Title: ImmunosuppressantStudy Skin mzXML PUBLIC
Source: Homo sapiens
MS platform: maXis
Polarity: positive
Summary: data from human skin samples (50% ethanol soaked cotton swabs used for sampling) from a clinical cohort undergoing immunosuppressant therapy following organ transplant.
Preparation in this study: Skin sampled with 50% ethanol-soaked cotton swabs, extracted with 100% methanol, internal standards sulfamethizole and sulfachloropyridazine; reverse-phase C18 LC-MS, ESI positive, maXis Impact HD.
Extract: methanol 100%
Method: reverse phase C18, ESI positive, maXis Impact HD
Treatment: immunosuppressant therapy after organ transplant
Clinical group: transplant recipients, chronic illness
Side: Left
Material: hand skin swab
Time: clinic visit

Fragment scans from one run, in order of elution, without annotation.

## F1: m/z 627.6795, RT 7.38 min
**VERY STRONG** 133.086
**STRONG** 89.058 177.110 119.051
**MEDIUM** 283.177 355.069 145.068 311.289 435.223 167.056 144.077 147.047 481.268 188.104 313.278 419.228 189.093 437.210 569.310 175.146 437.239 325.215

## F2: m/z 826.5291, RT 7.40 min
**VERY STRONG** 823.575 824.578
**STRONG** 824.416 824.912 207.103 133.085 119.053
**MEDIUM** 189.095 89.060 147.049 251.131 163.079 195.052 175.096 177.113 356.067 233.114 299.061 115.071 77.004 205.119 208.103

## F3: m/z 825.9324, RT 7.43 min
**VERY STRONG** 824.412
**MEDIUM** 133.085 119.052 177.113 147.047 207.106 89.060 823.572
**WEAK** 163.079 251.130 144.078 166.090 221.138 159.101 355.067 189.094 283.177 134.090 188.104 208.106 233.122 145.069

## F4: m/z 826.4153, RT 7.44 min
**VERY STRONG** 824.914 824.413
**MEDIUM** 826.414 133.086
**WEAK** 89.059 177.113 207.103 144.077 119.051 147.047 163.078 115.074 166.090 189.095 355.068 251.130 145.066 188.104 149.044 159.102 823.943 290.164

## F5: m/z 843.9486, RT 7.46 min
**VERY STRONG** 133.086
**STRONG** 119.052 147.047 177.112 207.104 163.078 89.059 159.101 251.130 355.071
**MEDIUM** 145.068 221.138 189.094 115.074 167.056 371.101 231.139 357.067 283.176 285.012 225.045 233.121

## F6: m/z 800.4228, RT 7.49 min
**VERY STRONG** 133.085
**STRONG** 207.104 89.059 177.112 119.052 147.046 355.069
**MEDIUM** 163.077 251.131 189.094 221.137 144.078 145.067 167.055 159.101 233.120 164.081 115.075 356.071 357.065 283.176 131.070

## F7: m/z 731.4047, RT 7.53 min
**VERY STRONG** 133.086 119.052 89.059
**STRONG** 207.105 177.112 147.047 355.071 163.078 251.130 189.093
**MEDIUM** 115.074 299.062 145.068 167.056 159.102 221.139 357.067 371.100 233.121 195.050 225.044 356.071

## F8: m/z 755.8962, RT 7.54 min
**VERY STRONG** 133.086 119.052 147.047
**STRONG** 207.104 89.059 661.485 163.078 251.131 177.112 355.070 189.094 87.042
**MEDIUM** 221.139 299.063 115.075 159.101 145.069 283.176 239.094 131.072 251.055 167.056

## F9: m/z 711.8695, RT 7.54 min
**VERY STRONG** 133.086 119.052
**STRONG** 147.047 207.105 89.059 177.112 163.078 355.070 251.131
**MEDIUM** 189.094 167.055 145.068 299.062 356.070 239.095 195.049 115.075 159.102 149.045 144.077 285.010 221.139

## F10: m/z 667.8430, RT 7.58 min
**VERY STRONG** 133.085 207.105 119.052 147.047 89.059
**STRONG** 355.070 163.079 177.112 167.055 251.131 299.063
**MEDIUM** 189.094 239.096 145.068 149.045 356.071 221.138 285.008 144.078 208.108 195.051 225.044

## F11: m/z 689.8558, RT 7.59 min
**VERY STRONG** 133.085 119.051 89.059 147.047 207.105
**STRONG** 355.070 177.112 163.078 145.067 251.130 167.055
**MEDIUM** 191.074 178.115 299.061 281.052 189.093 285.010 149.044 233.119 357.068 239.095 356.072

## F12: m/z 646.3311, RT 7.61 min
**VERY STRONG** 133.086 119.051 207.105 177.112 147.047
**STRONG** 89.059 163.079 355.069 251.131 167.055 299.061 145.068
**MEDIUM** 225.043 239.095 189.094 357.066 195.049 300.064 356.070 205.125 149.046

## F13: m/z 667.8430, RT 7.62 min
**VERY STRONG** 133.086 119.052 184.073 89.059 147.047 207.105
**STRONG** 163.077 177.111 283.263 167.055 665.460 299.062 239.094 149.045 251.131 300.060 355.070 285.009 281.052 159.103
**MEDIUM** 295.158 309.278

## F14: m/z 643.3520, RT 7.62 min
**VERY STRONG** 133.086 147.048 119.051 355.070 89.059
**STRONG** 163.077 207.105 177.111 167.056 299.060 195.050 239.096 149.044 251.133
**MEDIUM** 145.068 641.422 189.092 191.072 356.073 285.011 225.043 148.048

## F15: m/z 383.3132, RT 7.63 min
**VERY STRONG** 383.312
**WEAK** 107.086 93.072 95.086 179.108 270.303 355.652 124.125 338.341 159.006 169.880 269.239 299.144 368.394 95.042 185.019 214.247 381.433

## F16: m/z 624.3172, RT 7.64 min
**VERY STRONG** 622.029
**MEDIUM** 133.086 540.003 147.047 119.052 355.070 163.077 89.058 477.991 167.055 207.105 455.991
**WEAK** 177.111 621.396 413.982 251.131 299.062 475.991 225.042 622.432 622.397 195.051

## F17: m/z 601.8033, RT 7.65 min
**VERY STRONG** 119.052 147.047 89.059 133.086
**STRONG** 163.079 167.055 207.104 177.113 225.042 251.132 145.068 355.072
**MEDIUM** 239.095 189.095 285.009 149.043 583.220 356.072 195.050

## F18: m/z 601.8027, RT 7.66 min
**VERY STRONG** 89.059 147.048 133.086
**STRONG** 119.052 207.105 167.055 355.067 599.419 145.069 177.111 225.042 539.197 299.062 585.200
**MEDIUM** 111.078 145.103 77.003 349.270 120.053 301.177 163.077 189.114

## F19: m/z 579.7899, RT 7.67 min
**VERY STRONG** 147.046 133.086 119.052 267.119 225.042 163.079
**STRONG** 207.104 577.404 167.057 251.133 323.145 355.067 545.347 299.064 89.059 285.010 251.058 546.347 121.028 509.199 140.068 189.094

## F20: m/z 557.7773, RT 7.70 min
**VERY STRONG** 233.117 133.086 119.052 263.160 313.269 89.059 147.046
**STRONG** 299.066 227.202 349.270 227.127 239.092 355.076 163.079 209.117 191.110 161.092 555.384 239.233 539.395 167.056 251.130

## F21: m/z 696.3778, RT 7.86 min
**VERY STRONG** 89.059 177.112 133.086 693.467 117.092
**STRONG** 309.279 283.177 670.670 207.106 401.229 153.092 144.076 679.470 115.077 375.197 167.055 213.111 283.265 222.138 184.070 225.043 313.202

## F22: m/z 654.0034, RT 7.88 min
**VERY STRONG** 133.086
**STRONG** 177.112 283.175 89.058 221.139
**MEDIUM** 613.338 188.105 166.088 144.078 167.055 569.311 119.051 159.103 199.094 197.076 239.149 287.147 355.073 251.133 435.218 507.283 145.066

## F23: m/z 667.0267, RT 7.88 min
**VERY STRONG** 133.086 177.111
**STRONG** 89.058 665.420 309.280 184.073 283.173 221.138
**MEDIUM** 144.077 166.088 195.125 189.093 359.023 251.062 331.175 284.264 507.274 347.160 419.226 523.276 167.054 178.115

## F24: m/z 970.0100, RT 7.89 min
**VERY STRONG** 133.086 177.112
**STRONG** 207.106 89.059 159.102 147.047 970.012 119.052 163.078 251.132 189.094
**MEDIUM** 115.077 221.138 134.089 166.090 233.119 967.530 145.067 210.115 295.155 188.102 252.135

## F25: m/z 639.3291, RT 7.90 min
**VERY STRONG** 133.086 177.113
**STRONG** 637.433 89.059 283.174 221.139
**MEDIUM** 167.057 359.030 255.232 119.050 166.092 347.167 225.044 239.148 178.115 309.279 283.266 569.313 144.078 613.335 435.219 375.198

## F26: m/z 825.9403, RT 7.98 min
**VERY STRONG** 133.086
**STRONG** 119.052 207.104 177.113 251.130 163.078 89.060 147.047 359.029
**MEDIUM** 189.093 115.075 145.069 299.062 355.067 159.102 225.045 233.121 221.137 239.097 281.246 87.043 431.085

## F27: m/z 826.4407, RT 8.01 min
**VERY STRONG** 133.085 147.046 207.105 795.384 795.884
**STRONG** 163.079 119.051 796.380 251.129 89.058 165.059
**MEDIUM** 145.066 87.043 189.094 177.112 167.055 115.075 160.104 239.095 175.096 159.100 299.060

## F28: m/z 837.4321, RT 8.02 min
**VERY STRONG** 133.086 177.112
**STRONG** 207.104 119.052 89.059 163.078 147.048 189.093
**MEDIUM** 251.131 159.103 145.069 167.055 221.138 359.026 166.089 191.071 283.173 87.043 355.068 223.064 233.121 295.157

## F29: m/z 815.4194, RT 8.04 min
**VERY STRONG** 133.085
**STRONG** 89.059 177.112 147.046 207.104 163.079 119.052 251.131
**MEDIUM** 167.055 359.028 189.095 159.103 145.068 233.119 115.076 813.342 221.139 812.340 239.094 299.057 812.837 429.088

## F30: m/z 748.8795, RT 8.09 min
**VERY STRONG** 133.086
**STRONG** 207.105 147.047 119.052 89.059 177.112 163.079 251.131
**MEDIUM** 167.055 239.096 189.094 355.072 359.027 159.103 115.075 145.067 223.063 299.061 225.044 149.045 233.120 144.078
